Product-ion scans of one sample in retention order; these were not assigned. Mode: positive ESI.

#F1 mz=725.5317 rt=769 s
371.2564 11
427.2864 6
445.2925 4
597.4868 8
598.4890 4
599.5021 5
707.5229 37
708.5271 19
709.5271 5
725.5310 100

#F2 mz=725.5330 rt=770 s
371.2569 7
427.2808 6
445.2960 4
597.4942 4
707.5223 24
708.5237 10
709.5221 3
722.4792 3
723.4885 5
725.5334 100

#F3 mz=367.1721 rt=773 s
113.0583 12
123.0405 44
137.0582 28
203.0633 14
237.1068 21
293.1652 14
307.1532 14
365.1545 28
365.1945 20
367.1750 100

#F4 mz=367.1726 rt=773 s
123.0403 69
137.0565 66
179.0713 34
181.0812 41
190.9053 33
223.0982 33
227.0668 36
307.1405 34
365.1250 41
365.1902 100

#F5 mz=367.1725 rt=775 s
123.0416 38
137.0553 35
155.0429 28
197.0770 33
198.0832 38
237.1089 99
365.1078 52
365.1565 60
365.1923 49
367.1771 100

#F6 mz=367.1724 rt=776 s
123.0415 30
179.1037 15
181.0902 15
195.1096 23
237.1159 18
293.1317 14
295.1479 18
365.1570 54
365.1937 49
367.1756 100

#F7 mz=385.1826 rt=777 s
123.0414 41
137.0578 50
167.0665 24
180.1183 23
205.7594 20
255.1228 51
311.1484 21
383.1692 100
383.1992 68
383.2394 22

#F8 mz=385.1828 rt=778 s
80.0213 23
123.0393 18
137.0561 64
138.0634 22
164.0821 14
181.0875 21
193.0823 14
383.1663 69
383.2069 50
385.1848 100

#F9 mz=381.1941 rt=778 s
201.0854 18
209.0785 15
223.0917 17
257.0802 61
267.1199 19
313.1470 100
314.1517 25
321.1633 16
379.1695 36
379.2108 33

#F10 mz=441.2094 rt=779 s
111.1150 34
123.0406 52
137.0575 61
181.0850 32
237.1114 35
239.2375 32
251.1256 57
439.2236 70
439.2802 48
441.2092 100

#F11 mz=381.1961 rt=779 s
137.0584 21
181.1001 18
209.0760 30
215.0380 24
297.1345 22
313.1444 100
314.1481 36
321.1670 40
379.1714 18
379.2430 30

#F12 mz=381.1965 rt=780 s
123.0453 18
177.0485 9
207.0992 10
209.0762 21
237.1063 12
257.0816 36
271.1006 9
313.1448 100
323.1411 10
379.2081 10

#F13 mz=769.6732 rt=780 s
164.9823 36
179.0001 34
180.0029 22
194.9964 46
198.9916 21
229.0013 17
281.1108 19
767.3979 17
767.4688 18
769.6699 100

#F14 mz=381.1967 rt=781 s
123.0432 18
137.0550 11
215.0376 29
237.1141 21
243.0985 20
257.0894 13
283.1013 11
313.1446 100
379.1802 27
379.2146 14

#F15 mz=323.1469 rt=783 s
239.0651 21
265.1045 13
271.1010 19
281.0749 21
282.0712 12
297.1160 23
321.1352 12
321.2039 19
321.2506 11
323.1472 100

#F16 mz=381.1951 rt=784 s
123.0432 13
179.1037 15
209.0753 23
217.0469 17
257.0767 25
271.0919 20
313.0267 14
313.1448 100
314.1480 41
379.2089 14

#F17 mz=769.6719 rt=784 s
164.9812 14
179.0017 74
180.0012 14
180.9825 19
180.9995 16
194.9941 35
197.0086 14
198.9963 26
767.4523 15
769.6727 100

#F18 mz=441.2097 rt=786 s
123.0406 46
137.0603 24
181.0844 29
197.0828 35
253.1039 28
312.1500 22
385.1943 29
439.1647 21
439.2190 63
441.2158 100

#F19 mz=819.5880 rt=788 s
117.0900 10
253.1022 13
356.0695 10
383.1653 9
655.5317 31
656.5434 27
815.4071 14
817.4282 9
817.6411 16
819.5870 100

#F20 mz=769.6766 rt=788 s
164.9838 26
170.9768 21
179.0018 79
195.0002 51
210.9898 34
213.0105 20
367.1770 13
581.3268 14
767.5483 15
769.6756 100

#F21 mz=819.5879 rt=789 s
170.9797 6
221.1198 5
637.5267 7
655.5453 72
656.5524 15
657.5430 8
817.5400 8
817.5861 6
817.6437 13
819.5886 100

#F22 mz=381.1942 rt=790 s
137.0587 23
153.0568 12
209.0767 14
235.1331 14
257.0753 15
257.0987 12
313.1418 100
314.1471 14
379.1745 44
379.2737 16

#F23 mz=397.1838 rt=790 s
173.1345 37
181.0856 52
209.0716 48
222.2077 49
223.0985 58
233.1417 48
255.2052 37
336.1902 40
395.1976 100
395.2383 86

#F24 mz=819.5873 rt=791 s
123.0436 6
187.0357 14
193.0831 5
655.5466 51
656.5484 15
657.5447 12
817.4483 6
817.6024 5
817.6577 7
819.5912 100

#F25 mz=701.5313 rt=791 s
573.4844 37
574.4888 21
575.4860 11
577.5204 9
683.5294 31
699.3408 9
699.3682 10
699.4927 12
699.5930 14
701.5324 100

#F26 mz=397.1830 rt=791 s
113.0254 16
118.9561 15
237.1104 41
239.0857 27
293.2264 14
295.1151 18
337.1632 24
395.1687 21
395.2028 20
397.1885 100

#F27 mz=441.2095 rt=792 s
97.0628 24
123.0407 51
137.0550 34
163.0725 34
267.1252 22
284.9584 22
311.1468 32
439.1783 42
439.2339 72
441.2080 100

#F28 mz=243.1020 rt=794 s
131.0491 23
152.0628 22
171.0838 14
179.9821 21
187.0418 16
189.0538 67
200.0455 31
212.0815 28
220.0318 21
243.1033 100

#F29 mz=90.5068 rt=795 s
88.0044 100
88.5014 8

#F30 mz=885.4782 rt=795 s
133.0790 4
270.9886 5
271.9952 4
329.0286 8
533.2579 5
605.2258 7
606.2421 6
607.2529 20
608.2419 6
885.4783 100

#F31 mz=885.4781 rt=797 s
198.9654 7
264.2690 7
329.0327 14
396.2216 7
461.2448 6
533.2512 6
605.2351 14
607.2463 12
882.8350 7
885.4755 100

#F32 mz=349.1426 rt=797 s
93.0284 4
95.0836 4
193.0845 6
240.9064 4
291.1615 8
331.1894 5
333.1520 4
347.1666 12
347.2167 6
349.1397 100

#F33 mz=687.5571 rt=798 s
123.0426 17
165.0499 18
177.1225 22
179.1435 29
331.2657 54
332.2661 19
685.3607 28
685.4449 70
685.5541 62
687.5551 100

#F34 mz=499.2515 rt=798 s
114.0704 19
137.0531 29
177.0851 28
189.0897 18
351.1752 23
369.1831 28
497.2345 87
497.2757 58
497.3474 19
499.2537 100

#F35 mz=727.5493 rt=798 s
148.9967 16
195.0979 16
371.2617 21
599.5026 27
600.5031 16
685.4355 45
709.5352 17
710.5359 22
725.5225 32
727.5510 100

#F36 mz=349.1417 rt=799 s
123.0427 24
179.0676 9
179.1408 18
191.0995 11
233.1185 9
237.1178 13
277.1806 10
291.1202 11
347.2133 12
349.1433 100

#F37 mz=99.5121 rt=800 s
78.9972 14
79.9984 12
88.0040 85
89.0022 13
92.9994 6
97.0094 100
98.0075 20

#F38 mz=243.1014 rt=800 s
133.9765 10
159.0486 15
173.0595 19
186.0910 11
189.0555 100
200.1187 13
201.0600 18
213.2386 11
215.1011 11
243.1032 84

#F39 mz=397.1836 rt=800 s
95.0860 30
109.1002 29
121.0620 27
123.0416 37
163.1519 31
209.0829 30
211.0922 28
395.1677 43
395.2170 100
397.1888 85

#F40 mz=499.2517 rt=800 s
123.0417 27
137.0563 32
181.0844 22
251.1648 27
279.1576 21
295.1472 23
311.1463 27
497.2383 100
497.2758 50
499.2544 90

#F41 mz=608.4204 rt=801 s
90.9749 5
124.0420 4
237.1155 4
349.1398 8
355.1181 5
361.1655 4
499.3450 4
533.2614 7
590.5397 4
608.4200 100

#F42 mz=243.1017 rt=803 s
161.9726 17
181.0597 11
184.9840 18
187.1203 14
189.0557 100
200.0498 12
201.0539 18
213.0539 12
225.1037 11
243.1038 95

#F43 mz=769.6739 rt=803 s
164.9847 67
179.0027 34
180.9802 12
194.9965 45
197.0197 16
210.9868 18
213.0092 15
228.9992 22
247.0086 12
769.6755 100

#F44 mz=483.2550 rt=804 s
137.0563 31
223.0948 26
237.1111 58
283.1137 25
293.1299 42
440.8128 26
451.8351 27
481.1967 28
481.2528 100
483.2528 56

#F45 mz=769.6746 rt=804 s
164.9885 24
179.0009 57
194.9952 35
197.0091 15
210.9922 18
213.0059 17
214.9858 15
229.0000 13
249.0773 16
769.6721 100

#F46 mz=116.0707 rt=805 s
102.9410 3
116.0703 100

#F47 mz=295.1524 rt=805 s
122.0638 9
164.9665 11
177.0946 12
179.0683 22
179.1055 11
195.0984 21
234.1154 12
237.1096 31
293.1375 28
295.1529 100

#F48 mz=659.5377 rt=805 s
186.1250 12
272.1858 7
273.1867 8
314.1792 7
335.1128 7
656.3695 7
657.2814 8
657.5237 8
657.6059 10
659.5382 100

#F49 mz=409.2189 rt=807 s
121.0631 21
191.1789 22
195.0984 19
235.1330 32
251.1231 23
293.1912 26
407.1722 28
407.2087 53
407.2717 28
409.2199 100

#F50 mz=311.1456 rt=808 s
83.0666 20
123.0423 26
138.0638 19
181.0849 29
237.1163 54
243.0605 26
257.0854 25
309.1314 77
309.1568 67
311.1495 100

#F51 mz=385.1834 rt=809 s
123.0420 87
137.0562 52
179.0690 19
183.0693 23
184.9831 19
195.1024 25
197.0783 21
237.1155 20
383.1741 52
385.1824 100

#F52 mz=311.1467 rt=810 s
169.0481 27
181.0853 20
193.0841 30
205.0509 12
223.0893 17
237.1045 12
243.0654 14
309.1329 56
309.1647 47
311.1489 100

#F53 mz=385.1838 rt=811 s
121.0642 23
123.0428 19
137.0570 28
255.1157 18
311.1538 20
327.1575 24
383.1716 29
383.1980 38
383.2424 29
385.1814 100

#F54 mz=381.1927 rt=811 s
178.0949 20
193.0821 22
209.0839 17
215.0337 19
257.0850 34
271.0937 17
313.1438 100
379.1723 51
379.2046 27
379.2400 33

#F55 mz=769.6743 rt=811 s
164.9843 19
179.0013 63
180.9793 10
181.9813 10
195.0000 14
196.9732 11
210.9920 24
229.0025 21
767.4595 14
769.6678 100

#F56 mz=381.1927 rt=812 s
123.0422 18
137.0583 16
193.0837 12
197.0786 13
257.0790 36
259.0952 12
313.1466 100
379.1787 29
379.2058 26
381.1939 53

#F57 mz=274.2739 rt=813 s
102.0945 7
116.0701 10
132.9885 7
144.0813 9
170.9684 6
219.0805 10
219.2031 6
223.9807 9
226.0883 6
274.2771 100

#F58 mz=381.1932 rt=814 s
137.0584 42
170.0506 24
205.0929 34
209.0818 32
241.1013 27
257.0826 51
313.1461 100
337.1754 23
379.1792 43
379.2657 39

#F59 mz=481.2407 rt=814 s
81.0342 31
123.0411 40
195.0974 31
255.1235 28
307.1900 34
349.1626 32
351.1785 35
479.2305 72
479.3697 27
481.2381 100

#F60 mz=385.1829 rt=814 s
123.0417 24
137.0576 18
138.0644 21
179.1085 16
181.0802 24
197.0766 28
255.1202 32
383.1726 59
383.2359 22
385.1817 100

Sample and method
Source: Citrus sinensis
Mass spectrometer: maXis 4G
Preparation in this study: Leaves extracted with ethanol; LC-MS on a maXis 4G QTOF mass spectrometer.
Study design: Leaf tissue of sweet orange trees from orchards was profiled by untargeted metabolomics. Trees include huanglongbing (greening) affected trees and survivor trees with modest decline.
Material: leaf
Method: maXis 4G LC-MS
Extract: ethanol
Study: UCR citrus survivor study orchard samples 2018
